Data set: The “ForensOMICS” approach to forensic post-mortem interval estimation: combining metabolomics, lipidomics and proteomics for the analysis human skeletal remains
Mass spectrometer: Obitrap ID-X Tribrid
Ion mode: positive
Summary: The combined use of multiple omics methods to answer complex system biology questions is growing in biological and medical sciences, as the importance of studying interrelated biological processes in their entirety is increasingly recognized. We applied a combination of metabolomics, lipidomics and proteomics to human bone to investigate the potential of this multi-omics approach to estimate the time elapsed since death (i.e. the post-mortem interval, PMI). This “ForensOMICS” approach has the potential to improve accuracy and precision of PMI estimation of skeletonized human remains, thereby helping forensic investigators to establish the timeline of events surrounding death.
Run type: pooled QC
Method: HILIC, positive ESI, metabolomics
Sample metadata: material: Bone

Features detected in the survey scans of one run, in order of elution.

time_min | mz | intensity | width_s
0.02 | 173.4600 | 1.6e5 | 6
0.10 | 519.3752 | 5.4e4 | 8
0.11 | 494.3178 | 8.1e4 | 5
0.11 | 732.4587 | 5.3e4 | 15
0.14 | 173.4619 | 1.9e5 | 6
0.14 | 583.7426 | 5.5e4 | 9
0.19 | 627.0996 | 5.9e4 | 11
0.20 | 611.0515 | 8.6e4 | 17
0.28 | 173.4589 | 1.6e5 | 3
0.29 | 173.4628 | 1.5e5 | 3
0.31 | 519.3751 | 7.4e4 | 3
0.46 | 173.4610 | 1.4e5 | 2
0.52 | 173.4608 | 1.8e5 | 3
0.52 | 519.0404 | 8.5e4 | 4
0.56 | 217.1041 | 6.4e4 | 17
0.59 | 797.4951 | 1.2e5 | 7
0.59 | 865.5932 | 7.1e4 | 11
0.59 | 583.7425 | 6.7e4 | 6
0.59 | 945.6475 | 5.8e4 | 6
0.59 | 666.4669 | 5.5e4 | 6
0.63 | 423.7761 | 5.6e4 | 13
0.63 | 923.6357 | 5.2e4 | 17
0.64 | 261.1299 | 5.7e4 | 12
0.70 | 173.4611 | 1.8e5 | 3
0.70 | 564.0699 | 7.9e4 | 3
0.75 | 471.7943 | 2.6e5 | 2
0.75 | 173.4617 | 1.7e5 | 5
0.75 | 453.7838 | 1.2e5 | 3
0.75 | 492.8149 | 8.9e4 | 3
0.75 | 521.7707 | 6.8e4 | 3
0.75 | 469.7983 | 5.5e4 | 3
0.77 | 372.2587 | 6.0e4 | 8
0.81 | 328.2319 | 7.2e4 | 7
0.81 | 284.2058 | 7.1e4 | 7
1.03 | 173.4594 | 1.3e5 | 2
1.08 | 524.7071 | 8.0e4 | 4
1.08 | 519.0404 | 5.8e4 | 4
1.09 | 626.3953 | 5.2e4 | 7
1.13 | 843.5804 | 6.1e4 | 21
1.17 | 508.9928 | 5.8e4 | 5
1.18 | 173.4612 | 1.0e5 | 8
1.30 | 173.4594 | 1.5e5 | 3
1.35 | 583.0739 | 9.7e4 | 7
1.36 | 173.4604 | 1.8e5 | 2
1.36 | 146.9798 | 1.7e5 | 56
1.43 | 144.9816 | 3.3e5 | 16
1.44 | 549.0604 | 7.6e4 | 20
1.52 | 668.0721 | 1.6e5 | 5
1.53 | 173.4623 | 1.2e5 | 7
1.57 | 173.4581 | 1.4e5 | 2
1.57 | 491.2911 | 1.4e5 | 4
1.57 | 554.0576 | 1.2e5 | 7
1.57 | 753.9706 | 1.0e5 | 14
1.57 | 949.7195 | 1.0e5 | 17
1.57 | 778.5453 | 9.9e4 | 7
1.57 | 651.1190 | 9.3e4 | 6
1.57 | 636.7781 | 7.4e4 | 20
1.57 | 820.0102 | 7.4e4 | 3
1.57 | 597.7492 | 6.7e4 | 3
1.59 | 709.3775 | 1.1e5 | 6
1.61 | 832.2384 | 1.5e5 | 5
1.61 | 981.2762 | 6.8e4 | 3
1.61 | 569.0673 | 6.8e4 | 5
1.61 | 762.5555 | 6.3e4 | 3
1.61 | 886.7464 | 5.7e4 | 4
1.62 | 792.6033 | 3.6e5 | 5
1.62 | 758.2197 | 3.2e5 | 5
1.62 | 736.5406 | 2.8e5 | 6
1.62 | 914.7774 | 2.6e5 | 6
1.62 | 737.5000 | 1.7e5 | 3
1.62 | 792.6680 | 1.7e5 | 6
1.62 | 904.7569 | 1.5e5 | 6
1.62 | 930.7722 | 1.4e5 | 6
1.62 | 631.4943 | 1.1e5 | 3
1.62 | 706.4928 | 1.1e5 | 5
1.62 | 906.2563 | 1.0e5 | 5
1.62 | 623.3847 | 1.0e5 | 5
1.62 | 707.4917 | 1.0e5 | 5
1.62 | 764.6369 | 9.7e4 | 5
1.62 | 524.7064 | 8.6e4 | 4
1.62 | 768.6638 | 7.9e4 | 5
1.62 | 149.3245 | 7.6e4 | 3
1.62 | 149.2130 | 7.5e4 | 3
1.62 | 790.6533 | 7.4e4 | 4
1.62 | 972.7694 | 7.1e4 | 6
1.62 | 367.3355 | 7.1e4 | 3
1.62 | 643.1486 | 7.0e4 | 3
1.62 | 927.1884 | 6.9e4 | 3
1.62 | 878.7400 | 6.6e4 | 6
1.62 | 170.1224 | 5.9e4 | 4
1.62 | 437.2351 | 5.8e4 | 3
1.62 | 696.4728 | 5.5e4 | 3
1.62 | 940.7910 | 5.3e4 | 3
1.63 | 586.4369 | 3.4e5 | 6
1.63 | 932.7878 | 3.1e5 | 6
1.63 | 906.7720 | 2.7e5 | 7
1.63 | 888.7619 | 2.4e5 | 6
1.63 | 644.4902 | 2.0e5 | 3
1.63 | 766.6521 | 1.5e5 | 6
1.63 | 624.5035 | 1.1e5 | 3
1.63 | 862.7457 | 9.9e4 | 6
1.63 | 607.3885 | 9.4e4 | 3
1.63 | 550.4663 | 9.3e4 | 4
1.63 | 808.6639 | 8.4e4 | 4
1.63 | 868.6431 | 8.2e4 | 3
1.63 | 369.3511 | 8.2e4 | 4
1.63 | 840.1237 | 8.0e4 | 3
1.63 | 782.6474 | 7.7e4 | 3
1.63 | 948.7858 | 6.5e4 | 5
1.63 | 764.5708 | 6.5e4 | 3
1.63 | 780.6326 | 6.2e4 | 4
1.63 | 898.1661 | 6.1e4 | 3
1.63 | 519.3746 | 6.0e4 | 3
1.63 | 855.7407 | 5.7e4 | 3
1.63 | 751.5222 | 5.4e4 | 4
1.63 | 170.1180 | 5.3e4 | 4
1.63 | 165.8657 | 5.3e4 | 3
1.63 | 694.4934 | 5.1e4 | 4
1.64 | 594.4913 | 9.7e4 | 3
1.64 | 492.4247 | 7.8e4 | 3
1.64 | 794.6815 | 6.7e4 | 6
1.66 | 518.3683 | 1.4e5 | 4
1.66 | 531.4065 | 1.2e5 | 3
1.66 | 908.7844 | 1.0e5 | 6
1.66 | 684.4908 | 7.8e4 | 4
1.67 | 918.8070 | 3.1e5 | 5
1.67 | 475.2961 | 3.0e5 | 5
1.67 | 896.7659 | 2.9e5 | 6
1.67 | 870.7503 | 2.7e5 | 6
1.67 | 892.7907 | 2.4e5 | 6
1.67 | 864.7615 | 1.3e5 | 4
1.67 | 922.7762 | 1.1e5 | 7
1.67 | 860.7672 | 1.0e5 | 5
1.67 | 672.5008 | 1.0e5 | 3
1.67 | 792.7053 | 9.4e4 | 5
1.68 | 818.7207 | 2.0e5 | 6
1.68 | 844.7361 | 1.9e5 | 5
1.68 | 668.5303 | 1.2e5 | 6
1.69 | 698.5399 | 3.6e5 | 2
1.69 | 682.5442 | 3.5e5 | 4
1.69 | 888.6959 | 3.4e5 | 2
1.69 | 814.6601 | 3.2e5 | 3
1.69 | 654.5148 | 3.2e5 | 2
1.69 | 536.4869 | 3.1e5 | 2
1.69 | 559.4705 | 3.1e5 | 8
1.69 | 389.3622 | 3.1e5 | 3
1.69 | 687.4314 | 3.0e5 | 5
1.69 | 566.4606 | 3.0e5 | 2
1.69 | 580.5132 | 2.9e5 | 4
1.69 | 369.1246 | 2.8e5 | 3
1.69 | 629.4370 | 2.7e5 | 5
1.69 | 822.7503 | 2.6e5 | 6
1.69 | 406.3884 | 2.5e5 | 3
1.69 | 564.3570 | 2.4e5 | 3
1.69 | 522.4349 | 2.4e5 | 3
1.69 | 652.4094 | 2.4e5 | 2
1.69 | 858.6857 | 2.3e5 | 4
1.69 | 473.3172 | 2.3e5 | 4
1.69 | 777.5422 | 2.2e5 | 5
1.69 | 665.4188 | 2.2e5 | 6
1.69 | 608.3840 | 2.2e5 | 3
1.69 | 716.5270 | 2.1e5 | 4
1.69 | 624.4549 | 2.1e5 | 5
1.69 | 770.6338 | 2.1e5 | 3
1.69 | 924.7957 | 2.0e5 | 5
1.69 | 682.5802 | 2.0e5 | 3
1.69 | 477.4131 | 1.9e5 | 3
1.69 | 926.8102 | 1.9e5 | 5
1.69 | 700.4975 | 1.9e5 | 3
1.69 | 964.7078 | 1.7e5 | 6
1.69 | 478.4104 | 1.7e5 | 5
1.69 | 422.3471 | 1.7e5 | 2
1.69 | 167.0785 | 1.6e5 | 5
1.69 | 799.5547 | 1.5e5 | 6
1.69 | 794.7179 | 1.4e5 | 3
1.69 | 519.4041 | 1.3e5 | 3
1.70 | 712.0052 | 3.8e5 | 3
1.70 | 337.1999 | 3.7e5 | 4
1.70 | 391.3414 | 3.3e5 | 6
1.70 | 691.4639 | 3.2e5 | 2
1.70 | 492.4613 | 3.2e5 | 2
1.70 | 526.3933 | 3.1e5 | 9
1.70 | 505.4564 | 3.0e5 | 2
1.70 | 962.6957 | 2.8e5 | 5
1.70 | 413.3233 | 2.6e5 | 4
1.70 | 457.3499 | 2.5e5 | 6
1.70 | 598.4873 | 2.5e5 | 7
1.70 | 835.5837 | 2.4e5 | 3
1.70 | 561.4857 | 2.3e5 | 6
1.70 | 512.3775 | 2.3e5 | 5
1.70 | 727.5346 | 2.3e5 | 2
1.70 | 613.4425 | 2.2e5 | 6
1.70 | 270.2783 | 2.1e5 | 3
1.70 | 244.1899 | 2.0e5 | 3
1.70 | 510.3986 | 1.9e5 | 5
1.70 | 573.4308 | 1.9e5 | 6
1.70 | 518.4032 | 1.8e5 | 2
1.70 | 551.4660 | 1.7e5 | 2
1.70 | 149.0228 | 1.7e5 | 8
1.70 | 349.1825 | 1.6e5 | 3
